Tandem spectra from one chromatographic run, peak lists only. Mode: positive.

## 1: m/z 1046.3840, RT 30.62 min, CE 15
BIG PEAKS, above 50% of base peak:
891.2556, 892.2520, 893.2515
MID-SIZE PEAKS, 15-50%:
135.0617, 891.2316, 893.2387, 1011.3505, 1012.3488, 1013.3346, 1046.3842
SMALL PEAKS, below 15%:
121.0480, 135.0657, 161.0765, 771.1579, 772.1674, 850.2136, 894.2590, 1013.3610

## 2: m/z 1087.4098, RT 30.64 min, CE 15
BIG PEAKS, above 50% of base peak:
53.9270, 97.9373, 107.0861, 107.1043, 107.9764, 112.9020, 113.1527, 148.0650, 292.1280, 297.7958, 309.1592, 435.5092, 638.2805, 756.7426, 814.3541, 1043.1677, 1047.3761, 1087.3998

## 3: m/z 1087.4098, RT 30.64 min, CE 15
BIG PEAKS, above 50% of base peak:
509.1773, 518.4216, 615.6166, 619.3496, 727.8001, 752.0012, 774.4975, 806.8043, 1087.4023
MID-SIZE PEAKS, 15-50%:
420.4533, 421.9783, 440.0406, 516.4580, 548.2395, 736.3233, 852.2557, 946.6898, 1072.3066

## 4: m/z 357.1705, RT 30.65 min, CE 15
BIG PEAKS, above 50% of base peak:
58.0395, 107.8574, 268.2982
MID-SIZE PEAKS, 15-50%:
59.9411, 59.9943, 79.9705, 87.8950, 101.8925, 105.9072, 106.8581, 108.0195, 179.0269, 195.1764, 201.0140, 212.9687, 281.8960, 297.7126, 353.2437

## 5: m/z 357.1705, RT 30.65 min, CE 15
BIG PEAKS, above 50% of base peak:
268.3018
MID-SIZE PEAKS, 15-50%:
91.0539
SMALL PEAKS, below 15%:
58.0658, 65.0382, 191.1509, 192.9774, 194.9589, 229.8812, 238.9306, 239.9571, 266.1223, 269.3035, 282.0450, 298.1126, 306.8284, 309.1375, 314.9957, 342.9669

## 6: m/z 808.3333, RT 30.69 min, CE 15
BIG PEAKS, above 50% of base peak:
375.0020, 415.0309, 653.2035, 774.2957
MID-SIZE PEAKS, 15-50%:
134.8461, 223.0948, 376.0020, 413.0162, 416.0367, 451.0324, 493.0820, 494.0759, 533.1093, 535.1210, 654.2063, 655.2028, 773.2979, 775.2948

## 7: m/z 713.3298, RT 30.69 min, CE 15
BIG PEAKS, above 50% of base peak:
239.0019, 313.0217, 355.0656
MID-SIZE PEAKS, 15-50%:
239.0077, 240.0040, 241.0024, 314.0236, 315.0147, 315.0359, 353.0510, 357.0666, 357.0847, 431.0956, 475.1670, 593.2426
SMALL PEAKS, below 15%:
226.9870, 314.0137, 356.0689

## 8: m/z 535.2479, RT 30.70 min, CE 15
BIG PEAKS, above 50% of base peak:
178.9997, 253.0163, 255.0308, 281.0506, 297.0782
MID-SIZE PEAKS, 15-50%:
147.0642, 192.9803, 197.0113, 221.0863, 238.9997, 253.0238, 254.0181, 255.0368, 256.0325, 271.0289, 282.0555
SMALL PEAKS, below 15%:
230.1678, 283.0471

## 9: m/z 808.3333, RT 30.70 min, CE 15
BIG PEAKS, above 50% of base peak:
375.0013, 653.2071, 773.2966
MID-SIZE PEAKS, 15-50%:
161.0768, 223.0927, 298.9746, 376.0053, 377.0037, 413.0166, 415.0351, 416.0359, 451.0339, 493.0832, 654.2115, 655.2191, 774.3021
SMALL PEAKS, below 15%:
135.0635, 415.0194

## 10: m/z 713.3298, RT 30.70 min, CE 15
BIG PEAKS, above 50% of base peak:
239.0045, 313.0210, 355.0644
MID-SIZE PEAKS, 15-50%:
240.0034, 241.0025, 253.9890, 315.0329, 357.0648, 357.0822, 431.0914, 473.1516, 475.1592
SMALL PEAKS, below 15%:
314.0174, 355.0437, 356.0642, 358.0911, 593.2437, 594.2291

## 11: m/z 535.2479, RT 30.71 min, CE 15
BIG PEAKS, above 50% of base peak:
179.0004, 255.0336, 281.0523, 297.0817
MID-SIZE PEAKS, 15-50%:
176.9871, 180.0016, 253.0139, 254.0151, 256.0309, 265.0105, 299.3038, 382.7167, 415.1593, 417.0332
SMALL PEAKS, below 15%:
195.0260, 273.0467, 327.9663, 386.9328

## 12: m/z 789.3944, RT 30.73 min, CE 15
BIG PEAKS, above 50% of base peak:
136.0678, 223.0940, 376.0013, 414.0157, 417.0540, 653.2000, 671.2272
MID-SIZE PEAKS, 15-50%:
382.6970, 413.0139, 416.0333, 485.8203, 496.5031, 528.0579, 536.1219, 686.2509, 707.7004, 769.6629, 772.3260

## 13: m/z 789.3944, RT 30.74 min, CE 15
BIG PEAKS, above 50% of base peak:
153.1283, 155.9756, 339.2370, 389.9792, 404.8589, 413.0156, 415.0336, 416.0306, 492.7946, 494.0775, 585.9883, 672.0859, 741.2781, 774.2903, 774.3049
MID-SIZE PEAKS, 15-50%:
375.9995, 432.9271, 452.8649

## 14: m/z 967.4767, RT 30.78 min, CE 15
BIG PEAKS, above 50% of base peak:
59.9357, 59.9402, 60.0549, 67.0409, 84.9752, 86.1149, 113.9462, 135.0626, 155.8530, 155.9907, 213.1444, 546.2790, 655.0443, 670.1386, 832.2900, 893.9919, 947.3684, 951.3961

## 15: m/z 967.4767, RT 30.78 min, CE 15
BIG PEAKS, above 50% of base peak:
135.0647, 136.0631, 346.8105, 652.2744, 675.8843, 778.2057, 831.2858, 832.2739, 832.2961, 905.5377, 951.3690, 952.3906
MID-SIZE PEAKS, 15-50%:
458.2663, 641.0888, 660.2812, 708.4360, 710.7243, 818.1046

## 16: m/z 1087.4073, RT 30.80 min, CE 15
BIG PEAKS, above 50% of base peak:
59.9007, 59.9671, 62.0120, 110.9104, 143.1202, 162.9508, 383.8052, 418.8209, 837.6562, 867.7448, 912.6404, 1006.6036, 1027.4340, 1030.2970, 1034.6213, 1045.4840, 1053.5679, 1083.1060

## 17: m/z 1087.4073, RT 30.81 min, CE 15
BIG PEAKS, above 50% of base peak:
383.9933, 427.7339, 478.0165, 703.9857, 711.3790, 725.9803, 857.3998, 874.0867, 943.2615, 985.5376, 1008.6367, 1066.6298, 1087.4167
MID-SIZE PEAKS, 15-50%:
269.0061, 465.4949, 483.3216, 843.5660, 1071.6097

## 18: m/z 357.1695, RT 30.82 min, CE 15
BIG PEAKS, above 50% of base peak:
268.3002
MID-SIZE PEAKS, 15-50%:
91.0536
SMALL PEAKS, below 15%:
115.0536, 142.8197, 179.0337, 204.1026, 237.8860, 269.3044, 297.9167, 302.7714, 306.8817, 312.0955, 316.1341, 322.8248, 324.9852, 333.1419, 342.9602, 347.6997

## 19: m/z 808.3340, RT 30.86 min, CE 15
BIG PEAKS, above 50% of base peak:
375.0008, 415.0336, 653.2059
MID-SIZE PEAKS, 15-50%:
298.9697, 376.0049, 377.0013, 413.0153, 416.0306, 417.0502, 493.0794, 654.2072, 750.0053, 773.3018, 775.2948
SMALL PEAKS, below 15%:
452.0338, 534.1062, 653.1899, 774.2970

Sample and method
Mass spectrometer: Waters SYNAPT G2-S
